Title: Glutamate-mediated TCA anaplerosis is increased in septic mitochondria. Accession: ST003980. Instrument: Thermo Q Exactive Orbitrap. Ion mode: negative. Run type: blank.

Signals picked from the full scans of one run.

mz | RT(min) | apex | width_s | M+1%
346.287 | 30.95 | 4.3e5 | 13 | -
812.532 | 30.95 | 2.3e5 | 103 | -
183.012 | 30.97 | 1.8e5 | 8 | -
344.281 | 30.97 | 1.5e5 | 6 | -
309.281 | 30.98 | 1.7e6 | 20 | 21
363.328 | 30.98 | 2.2e5 | 32 | -
515.303 | 30.98 | 1.1e5 | 3 | -
299.260 | 30.99 | 1.3e6 | 12 | 19
421.204 | 30.99 | 7.5e5 | 8 | 23
150.002 | 30.99 | 5.7e5 | 7 | -
440.387 | 30.99 | 2.8e5 | 6 | -
500.408 | 30.99 | 2.5e5 | 6 | -
299.235 | 31.00 | 1.5e6 | 6 | 16
886.549 | 31.00 | 5.9e5 | 131 | -
512.453 | 31.00 | 2.8e5 | 28 | -
671.475 | 31.00 | 2.8e5 | 6 | 48
214.082 | 31.00 | 1.1e5 | 151 | -
413.376 | 31.01 | 2.7e6 | 13 | 25
415.355 | 31.01 | 1.8e6 | 9 | 25
213.187 | 31.01 | 1.4e6 | 8 | 12
428.282 | 31.01 | 8.1e5 | 6 | 30
745.648 | 31.01 | 2.0e5 | 13 | 55
495.379 | 31.01 | 1.6e5 | 5 | -
886.703 | 31.01 | 1.4e5 | 6 | 63
476.364 | 31.01 | 1.3e5 | 6 | -
111.082 | 31.01 | 1.2e5 | 13 | -
240.234 | 31.02 | 5.8e5 | 7 | 23
393.296 | 31.02 | 2.5e5 | 9 | -
339.187 | 31.02 | 1.9e5 | 9 | -
391.310 | 31.02 | 1.6e5 | 6 | -
225.187 | 31.03 | 9.1e5 | 9 | 18
272.224 | 31.03 | 3.5e5 | 6 | -
257.224 | 31.03 | 1.7e5 | 9 | -
269.249 | 31.04 | 1.4e6 | 15 | -
603.504 | 31.04 | 1.4e5 | 7 | -
407.312 | 31.05 | 1.4e5 | 7 | -
353.232 | 31.05 | 1.3e5 | 9 | -
745.493 | 31.05 | 1.3e5 | 4 | -
609.497 | 31.05 | 1.2e5 | 30 | -
455.329 | 31.06 | 2.6e6 | 8 | 30
335.246 | 31.06 | 2.6e6 | 6 | 20
381.233 | 31.06 | 1.2e6 | 5 | 17
441.265 | 31.06 | 9.9e5 | 6 | 24
468.284 | 31.06 | 7.3e5 | 7 | 32
461.153 | 31.06 | 2.8e5 | 8 | -
283.240 | 31.06 | 2.4e5 | 9 | -
393.296 | 31.06 | 2.1e5 | 8 | -
518.325 | 31.06 | 1.7e5 | 7 | -
437.109 | 31.06 | 1.5e5 | 8 | -
212.071 | 31.06 | 1.5e5 | 27 | -
582.478 | 31.06 | 1.4e5 | 31 | -
251.177 | 31.06 | 1.2e5 | 3 | -
401.132 | 31.07 | 7.2e5 | 8 | 19
236.177 | 31.07 | 2.3e5 | 6 | -
632.440 | 31.07 | 1.2e5 | 5 | -
270.253 | 31.08 | 2.6e5 | 14 | -
400.308 | 31.08 | 2.1e5 | 6 | -
212.081 | 31.10 | 1.1e5 | 6 | -
606.523 | 31.11 | 1.3e6 | 26 | 34
238.344 | 31.11 | 2.2e5 | 5 | -
411.324 | 31.11 | 2.0e5 | 8 | -
277.182 | 31.11 | 1.8e5 | 6 | -
690.579 | 31.11 | 1.4e5 | 29 | -
485.434 | 31.11 | 1.2e5 | 9 | -
371.318 | 31.12 | 2.3e5 | 6 | -
213.075 | 31.12 | 1.6e5 | 25 | -
333.221 | 31.12 | 1.4e5 | 12 | -
554.528 | 31.13 | 2.8e5 | 11 | 36
443.387 | 31.13 | 1.9e5 | 9 | 34
653.302 | 31.13 | 1.7e5 | 5 | -
360.266 | 31.14 | 1.4e5 | 6 | -
269.261 | 31.16 | 6.8e5 | 8 | 19
323.169 | 31.16 | 3.7e5 | 7 | 22
403.319 | 31.16 | 1.9e5 | 9 | -
425.259 | 31.20 | 4.3e5 | 5 | 24
428.351 | 31.21 | 7.2e5 | 7 | 21
368.329 | 31.21 | 5.8e5 | 7 | 23
558.450 | 31.21 | 2.8e5 | 26 | -
404.306 | 31.21 | 1.2e5 | 7 | -
213.187 | 31.22 | 2.8e6 | 6 | 12
367.232 | 31.22 | 6.1e5 | 15 | 24
417.212 | 31.22 | 4.4e5 | 18 | -
393.296 | 31.22 | 1.7e5 | 7 | -
284.224 | 31.23 | 1.6e5 | 6 | -
220.147 | 31.24 | 4.9e5 | 8 | 18
465.408 | 31.24 | 1.8e5 | 11 | -
422.340 | 31.24 | 1.5e5 | 7 | -
433.334 | 31.24 | 1.1e5 | 15 | -
407.329 | 31.25 | 1.9e5 | 8 | -
597.542 | 31.25 | 1.4e5 | 26 | -
408.361 | 31.25 | 1.2e5 | 8 | -
526.461 | 31.26 | 5.6e5 | 20 | -
227.213 | 31.26 | 1.3e5 | 14 | -
301.167 | 31.27 | 3.1e5 | 6 | -
361.188 | 31.27 | 1.5e5 | 7 | -
418.215 | 31.27 | 1.3e5 | 15 | -
196.171 | 31.27 | 1.1e5 | 14 | -
531.439 | 31.27 | 1.1e5 | 52 | -
469.286 | 31.28 | 1.8e5 | 6 | -
487.413 | 31.28 | 1.5e5 | 8 | -
482.361 | 31.28 | 1.5e5 | 6 | -
316.148 | 31.29 | 3.4e5 | 12 | 24
393.296 | 31.30 | 2.0e5 | 5 | -
295.229 | 31.31 | 6.9e5 | 7 | 19
541.460 | 31.31 | 3.3e5 | 19 | 29
622.517 | 31.31 | 1.1e5 | 40 | -
417.335 | 31.32 | 9.3e5 | 9 | 26
596.538 | 31.32 | 3.6e5 | 26 | -
283.276 | 31.32 | 1.3e5 | 8 | -
484.413 | 31.32 | 1.1e5 | 12 | -
415.355 | 31.33 | 2.4e6 | 8 | 26
346.251 | 31.33 | 2.8e5 | 7 | -
225.198 | 31.33 | 2.8e5 | 9 | -
257.224 | 31.33 | 2.7e5 | 8 | -
299.271 | 31.33 | 2.6e5 | 11 | -
391.310 | 31.34 | 1.7e5 | 9 | -
156.140 | 31.34 | 1.2e5 | 25 | -
467.460 | 31.35 | 2.5e5 | 21 | 41
434.304 | 31.35 | 1.3e5 | 16 | -
379.248 | 31.35 | 1.3e5 | 9 | -
527.481 | 31.36 | 1.0e6 | 22 | -
374.282 | 31.36 | 3.4e5 | 16 | 26
806.495 | 31.36 | 1.3e5 | 78 | -
513.312 | 31.36 | 1.1e5 | 5 | -
393.296 | 31.37 | 2.3e5 | 4 | -
301.161 | 31.38 | 1.6e6 | 7 | 24
349.287 | 31.38 | 1.8e5 | 10 | -
407.312 | 31.38 | 1.4e5 | 12 | -
401.340 | 31.38 | 1.3e5 | 31 | -
528.484 | 31.39 | 3.0e5 | 20 | -
527.465 | 31.39 | 1.8e5 | 20 | -
341.271 | 31.41 | 4.4e5 | 7 | 22
440.351 | 31.43 | 3.9e5 | 7 | 24
371.329 | 31.43 | 2.1e5 | 16 | -
416.327 | 31.43 | 1.7e5 | 9 | -
411.360 | 31.43 | 1.4e5 | 23 | -
321.211 | 31.44 | 8.2e5 | 6 | 15
503.436 | 31.44 | 3.6e5 | 22 | 28
248.203 | 31.44 | 3.4e5 | 8 | -
393.296 | 31.44 | 2.9e5 | 6 | -
283.240 | 31.44 | 2.2e5 | 9 | -
240.234 | 31.45 | 1.3e5 | 6 | -
524.445 | 31.47 | 8.1e5 | 27 | 37
505.433 | 31.47 | 1.3e5 | 18 | -
409.312 | 31.49 | 6.9e5 | 21 | -
353.216 | 31.49 | 5.0e5 | 9 | 27
311.260 | 31.49 | 3.4e5 | 7 | -
430.355 | 31.49 | 2.1e5 | 8 | -
370.334 | 31.50 | 1.7e5 | 6 | -
464.424 | 31.50 | 1.6e5 | 16 | -
283.229 | 31.50 | 1.1e5 | 6 | -
346.287 | 31.51 | 8.2e5 | 19 | -
570.523 | 31.51 | 2.9e5 | 33 | -
272.224 | 31.51 | 2.0e5 | 8 | -
463.368 | 31.51 | 1.6e5 | 7 | -
446.293 | 31.52 | 7.1e5 | 6 | 29
299.260 | 31.52 | 5.9e5 | 6 | 22
410.316 | 31.52 | 2.5e5 | 19 | -
407.311 | 31.52 | 1.6e5 | 12 | -
285.244 | 31.53 | 2.7e5 | 19 | -
638.512 | 31.53 | 1.3e5 | 24 | -
400.287 | 31.53 | 7.1e5 | 8 | 27
487.413 | 31.53 | 3.8e5 | 9 | 32
393.295 | 31.53 | 2.7e5 | 8 | -
213.075 | 31.53 | 1.5e5 | 6 | -
578.492 | 31.53 | 1.5e5 | 23 | -
425.376 | 31.54 | 2.2e6 | 7 | 26
454.298 | 31.55 | 1.9e5 | 7 | -
394.264 | 31.55 | 1.2e5 | 39 | -
496.413 | 31.56 | 3.5e5 | 6 | 33
251.202 | 31.57 | 4.5e5 | 8 | -
485.434 | 31.57 | 4.0e5 | 9 | -
471.382 | 31.57 | 2.1e5 | 24 | -
485.397 | 31.57 | 1.8e5 | 8 | -
353.282 | 31.58 | 2.1e5 | 8 | -
339.291 | 31.58 | 1.4e5 | 6 | -
353.318 | 31.58 | 1.3e5 | 10 | -
346.287 | 31.59 | 8.9e5 | 2 | -
769.501 | 31.59 | 4.9e5 | 37 | 49
789.546 | 31.59 | 1.9e5 | 106 | -
213.075 | 31.59 | 1.5e5 | 5 | -
571.527 | 31.59 | 1.2e5 | 27 | -
297.281 | 31.60 | 2.2e5 | 27 | -
596.527 | 31.60 | 1.5e5 | 38 | -
419.321 | 31.61 | 2.8e5 | 60 | -
699.516 | 31.61 | 1.3e5 | 59 | -
523.333 | 31.62 | 2.7e5 | 38 | -
369.313 | 31.62 | 1.7e5 | 14 | -
572.466 | 31.62 | 1.3e5 | 63 | -
500.408 | 31.62 | 1.2e5 | 5 | -
583.354 | 31.63 | 4.9e5 | 59 | 33
819.515 | 31.63 | 3.4e5 | 99 | 51
491.379 | 31.63 | 2.5e5 | 24 | -
588.513 | 31.63 | 1.4e5 | 45 | -
905.513 | 31.63 | 1.3e5 | 27 | -
388.156 | 31.63 | 1.2e5 | 3 | -
626.221 | 31.64 | 3.4e5 | 19 | 58
435.316 | 31.64 | 2.0e5 | 28 | -
698.296 | 31.64 | 1.9e5 | 8 | -
638.275 | 31.64 | 1.3e5 | 7 | -
440.387 | 31.64 | 1.1e5 | 13 | -
371.318 | 31.65 | 9.8e5 | 6 | 22
377.274 | 31.65 | 3.6e5 | 64 | -
333.265 | 31.65 | 2.0e5 | 34 | -
413.272 | 31.65 | 1.3e5 | 32 | -
413.303 | 31.65 | 1.3e5 | 5 | -
705.552 | 31.65 | 1.2e5 | 39 | -
507.373 | 31.66 | 3.9e5 | 153 | -
357.313 | 31.66 | 3.4e5 | 13 | 22
275.202 | 31.66 | 2.0e5 | 16 | -
499.413 | 31.66 | 1.6e5 | 39 | -
505.395 | 31.66 | 1.6e5 | 29 | -
673.097 | 31.66 | 1.2e5 | 96 | -
115.921 | 31.67 | 1.9e6 | 49 | -
280.160 | 31.67 | 1.2e6 | 93 | 15
332.272 | 31.67 | 9.9e5 | 39 | 10
212.166 | 31.67 | 9.6e5 | 7 | -
346.287 | 31.67 | 8.1e5 | 20 | -
367.245 | 31.67 | 5.3e5 | 27 | 21
313.239 | 31.67 | 4.6e5 | 5 | 21
381.248 | 31.67 | 4.4e5 | 6 | -
100.934 | 31.67 | 4.4e5 | 61 | -
130.944 | 31.67 | 4.2e5 | 45 | -
481.332 | 31.67 | 4.2e5 | 19 | -
393.296 | 31.67 | 2.7e5 | 7 | -
391.276 | 31.67 | 2.3e5 | 59 | -
472.308 | 31.67 | 2.1e5 | 6 | -
108.996 | 31.67 | 2.1e5 | 74 | -
602.177 | 31.67 | 2.1e5 | 14 | -
212.980 | 31.67 | 1.5e5 | 5 | -
775.686 | 31.67 | 1.3e5 | 6 | -
383.258 | 31.67 | 1.2e5 | 14 | -
447.352 | 31.67 | 1.2e5 | 28 | -
501.444 | 31.67 | 1.1e5 | 8 | -
602.528 | 31.67 | 1.1e5 | 14 | -
125.097 | 31.68 | 1.4e6 | 6 | 9
266.213 | 31.68 | 5.4e5 | 6 | 21
99.926 | 31.68 | 3.9e5 | 45 | -
381.261 | 31.68 | 2.7e5 | 20 | -
537.395 | 31.68 | 2.4e5 | 5 | -
313.276 | 31.68 | 1.7e5 | 9 | -
509.395 | 31.69 | 8.7e5 | 7 | 32
785.708 | 31.69 | 1.7e5 | 7 | 49
355.297 | 31.70 | 1.9e6 | 29 | -
759.664 | 31.70 | 1.5e6 | 6 | 48
773.679 | 31.70 | 1.1e6 | 6 | 49
873.747 | 31.70 | 8.2e5 | 8 | 59
740.523 | 31.70 | 4.1e5 | 155 | -
831.702 | 31.70 | 3.3e5 | 8 | 68
116.921 | 31.70 | 2.2e5 | 62 | -
352.286 | 31.70 | 1.7e5 | 6 | -
300.255 | 31.70 | 1.6e5 | 31 | -
855.785 | 31.70 | 1.5e5 | 4 | -
213.169 | 31.70 | 1.4e5 | 6 | -
299.260 | 31.71 | 5.4e5 | 8 | -
469.403 | 31.71 | 2.2e5 | 10 | -
545.455 | 31.71 | 1.8e5 | 40 | -
407.312 | 31.71 | 1.4e5 | 5 | -
215.075 | 31.71 | 1.2e5 | 296 | -
225.198 | 31.72 | 2.8e5 | 8 | -
285.256 | 31.72 | 1.5e5 | 48 | -
417.335 | 31.76 | 1.6e6 | 17 | 27
283.276 | 31.76 | 1.4e6 | 7 | 18
554.455 | 31.76 | 7.2e5 | 7 | 31
783.499 | 31.76 | 6.2e5 | 56 | -
765.526 | 31.76 | 3.0e5 | 155 | -
343.297 | 31.76 | 2.0e5 | 4 | -
859.531 | 31.76 | 1.3e5 | 46 | -
122.061 | 31.76 | 1.2e5 | 17 | -
557.430 | 31.76 | 1.2e5 | 6 | -
441.204 | 31.77 | 5.1e5 | 5 | 23
494.434 | 31.77 | 5.0e5 | 6 | 35
530.411 | 31.77 | 3.0e5 | 7 | 27
542.455 | 31.77 | 2.1e5 | 38 | -
615.540 | 31.77 | 2.0e5 | 36 | -
113.926 | 31.77 | 1.2e5 | 18 | -
790.614 | 31.77 | 1.2e5 | 72 | -
298.248 | 31.79 | 2.4e5 | 8 | -
303.234 | 31.80 | 1.8e6 | 17 | 22
782.496 | 31.80 | 1.4e6 | 56 | -
759.500 | 31.80 | 3.5e5 | 53 | -
671.100 | 31.80 | 2.8e5 | 154 | -
724.517 | 31.80 | 2.2e5 | 151 | -
613.517 | 31.81 | 8.7e5 | 27 | -
213.075 | 31.81 | 1.6e5 | 14 | -
508.376 | 31.81 | 1.5e5 | 56 | -
421.298 | 31.81 | 1.3e5 | 7 | -
635.509 | 31.81 | 1.3e5 | 10 | -
722.512 | 31.81 | 2.2e6 | 160 | -
239.202 | 31.81 | 1.5e6 | 10 | 18
568.544 | 31.81 | 7.0e5 | 10 | 42
356.301 | 31.81 | 4.0e5 | 24 | -
587.509 | 31.81 | 3.0e5 | 45 | -
591.471 | 31.81 | 1.8e5 | 23 | -
739.510 | 31.81 | 1.8e5 | 22 | -
766.502 | 31.81 | 1.3e5 | 60 | -
616.492 | 31.81 | 1.3e5 | 23 | -
403.318 | 31.81 | 1.2e5 | 10 | -
601.525 | 31.82 | 2.6e5 | 22 | -
589.473 | 31.82 | 2.5e5 | 11 | -
479.423 | 31.82 | 2.4e5 | 22 | 28
742.539 | 31.82 | 2.1e5 | 161 | 53
484.414 | 31.82 | 1.2e5 | 14 | -
310.284 | 31.82 | 1.1e5 | 23 | -
821.532 | 31.83 | 1.8e5 | 46 | -
227.202 | 31.84 | 2.9e6 | 8 | 15
745.648 | 31.84 | 8.8e5 | 7 | 50
859.732 | 31.84 | 4.6e5 | 8 | 59
299.271 | 31.84 | 4.1e5 | 11 | -
529.464 | 31.84 | 4.0e5 | 163 | -
310.190 | 31.84 | 2.3e5 | 8 | -
817.686 | 31.84 | 2.2e5 | 8 | 43
407.312 | 31.84 | 1.8e5 | 10 | -
371.329 | 31.85 | 5.8e5 | 9 | 26
393.296 | 31.85 | 2.6e5 | 16 | -
523.380 | 31.85 | 1.3e5 | 4 | -
495.379 | 31.86 | 4.6e5 | 5 | 27
338.271 | 31.86 | 3.4e5 | 8 | 28
614.522 | 31.86 | 2.6e5 | 23 | -
214.082 | 31.86 | 1.1e5 | 150 | -
309.187 | 31.87 | 7.9e5 | 8 | -
254.364 | 31.87 | 6.6e5 | 4 | -
254.361 | 31.87 | 3.0e5 | 5 | -
615.515 | 31.87 | 2.5e5 | 36 | -
138.020 | 31.87 | 1.2e5 | 35 | -
252.359 | 31.88 | 2.7e6 | 2 | -
720.497 | 31.88 | 4.3e5 | 73 | -
165.041 | 31.88 | 4.0e5 | 14 | -
111.082 | 31.88 | 3.8e5 | 7 | -
612.692 | 31.88 | 3.4e5 | 4 | 46
314.393 | 31.88 | 2.7e5 | 7 | -
610.712 | 31.88 | 2.3e5 | 3 | -
510.613 | 31.88 | 2.0e5 | 5 | -
391.310 | 31.88 | 1.7e5 | 5 | -
415.148 | 31.88 | 1.2e5 | 6 | -
482.336 | 31.88 | 1.2e5 | 5 | -
313.276 | 31.88 | 1.2e5 | 7 | -
383.258 | 31.88 | 1.1e5 | 7 | -
336.375 | 31.89 | 2.7e6 | 6 | 19
415.355 | 31.89 | 6.3e5 | 7 | 26
585.641 | 31.89 | 5.2e5 | 6 | -
738.507 | 31.89 | 3.6e5 | 111 | -
418.378 | 31.89 | 3.4e5 | 7 | -
741.526 | 31.89 | 2.0e5 | 58 | -
531.733 | 31.89 | 1.9e5 | 4 | -
610.676 | 31.89 | 1.6e5 | 6 | -
808.872 | 31.89 | 1.6e5 | 4 | -
424.381 | 31.89 | 1.6e5 | 13 | -
672.100 | 31.89 | 1.6e5 | 94 | -
225.026 | 31.89 | 1.5e5 | 5 | -
364.375 | 31.89 | 1.4e5 | 3 | -
322.359 | 31.89 | 1.1e5 | 3 | -
586.647 | 31.90 | 2.3e6 | 6 | 34
600.663 | 31.90 | 1.6e6 | 5 | 33
700.732 | 31.90 | 1.4e6 | 6 | 43
509.751 | 31.90 | 1.3e6 | 4 | 36
223.029 | 31.90 | 1.2e6 | 6 | -
239.060 | 31.90 | 9.9e5 | 6 | -
758.496 | 31.90 | 7.2e5 | 59 | -
508.745 | 31.90 | 6.9e5 | 3 | -
335.369 | 31.90 | 5.6e5 | 6 | -
699.726 | 31.90 | 2.9e5 | 5 | -
224.029 | 31.90 | 2.1e5 | 7 | -
617.486 | 31.90 | 2.1e5 | 34 | -
308.380 | 31.90 | 1.8e5 | 6 | -
611.684 | 31.90 | 1.7e5 | 7 | -
845.586 | 31.90 | 1.5e5 | 43 | -
240.060 | 31.90 | 1.2e5 | 6 | -
95.952 | 31.91 | 6.6e5 | 69 | -
809.515 | 31.91 | 4.9e5 | 78 | -
658.686 | 31.91 | 4.8e5 | 6 | 34
251.353 | 31.91 | 4.4e5 | 6 | -
590.468 | 31.91 | 4.4e5 | 26 | -
599.656 | 31.91 | 4.0e5 | 5 | -
455.267 | 31.91 | 2.4e5 | 4 | -
749.531 | 31.91 | 2.1e5 | 53 | -
507.739 | 31.91 | 1.8e5 | 3 | -
592.464 | 31.91 | 1.7e5 | 12 | -
708.497 | 31.91 | 1.7e5 | 46 | -
809.866 | 31.91 | 1.6e5 | 4 | -
762.506 | 31.91 | 1.5e5 | 61 | -
413.319 | 31.91 | 1.3e5 | 5 | -
732.065 | 31.91 | 1.2e5 | 7 | -
298.203 | 31.91 | 1.2e5 | 40 | -
784.513 | 31.92 | 3.6e5 | 56 | -
485.434 | 31.92 | 3.0e5 | 8 | -
149.010 | 31.92 | 1.7e5 | 14 | -
365.238 | 31.92 | 1.3e5 | 5 | -
657.679 | 31.93 | 1.2e5 | 4 | -
407.311 | 31.96 | 1.1e5 | 6 | -
283.276 | 31.97 | 2.0e6 | 9 | 17
614.511 | 31.97 | 6.9e5 | 38 | -
788.543 | 31.97 | 4.2e5 | 105 | -
795.516 | 31.97 | 3.1e5 | 35 | 53
701.594 | 31.97 | 1.5e5 | 42 | -
723.516 | 31.98 | 1.0e6 | 156 | -
299.260 | 31.98 | 6.9e5 | 8 | 22
764.522 | 31.98 | 6.6e5 | 164 | -
766.539 | 31.98 | 3.4e5 | 155 | -
698.513 | 31.98 | 2.7e5 | 52 | -
